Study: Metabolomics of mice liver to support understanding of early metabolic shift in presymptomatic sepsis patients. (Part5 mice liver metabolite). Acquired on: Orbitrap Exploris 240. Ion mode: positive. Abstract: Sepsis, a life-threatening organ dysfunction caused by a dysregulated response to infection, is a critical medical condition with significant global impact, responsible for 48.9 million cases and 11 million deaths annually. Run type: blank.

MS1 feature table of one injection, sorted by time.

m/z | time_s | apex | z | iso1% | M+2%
324.165 | 407 | 8.5e4 | - | - | -
316.108 | 407 | 7.0e4 | - | - | -
185.081 | 407 | 3.6e4 | - | - | -
199.133 | 407 | 3.3e4 | - | - | -
652.016 | 407 | 1.3e5 | 3 | 119 | -
725.145 | 407 | 1.0e5 | - | - | -
173.081 | 407 | 1.0e5 | - | - | -
311.686 | 407 | 1.0e5 | - | - | -
91.054 | 407 | 6.1e4 | - | - | -
105.070 | 407 | 5.7e4 | - | - | -
163.112 | 407 | 4.8e4 | - | - | -
221.115 | 407 | 4.0e4 | - | - | -
198.112 | 407 | 3.2e4 | - | - | -
215.125 | 408 | 2.5e5 | - | - | -
117.091 | 408 | 2.1e5 | - | - | -
127.075 | 408 | 1.2e5 | - | - | -
139.123 | 408 | 7.7e4 | - | - | -
129.048 | 408 | 3.2e4 | - | - | -
532.710 | 408 | 2.9e4 | - | - | -
187.144 | 408 | 2.7e4 | - | - | -
135.117 | 408 | 2.2e4 | - | - | -
88.022 | 409 | 2.3e5 | - | - | -
188.093 | 409 | 2.2e5 | - | - | -
311.207 | 409 | 1.5e5 | - | - | -
328.233 | 409 | 1.4e5 | - | - | -
297.217 | 409 | 1.2e5 | - | - | -
400.218 | 409 | 9.6e4 | - | - | -
175.133 | 409 | 4.0e4 | - | - | -
70.048 | 409 | 3.8e4 | - | - | -
143.070 | 409 | 1.1e5 | - | - | -
131.052 | 409 | 9.6e4 | - | - | -
283.152 | 409 | 7.1e4 | - | - | -
153.127 | 409 | 4.1e4 | - | - | -
192.102 | 409 | 4.1e4 | - | - | -
304.696 | 410 | 1.9e5 | - | - | -
504.302 | 410 | 1.9e5 | - | - | -
296.183 | 410 | 1.7e5 | - | - | -
350.217 | 410 | 1.5e5 | - | - | -
342.212 | 410 | 7.0e4 | - | - | -
454.767 | 410 | 4.0e4 | - | - | -
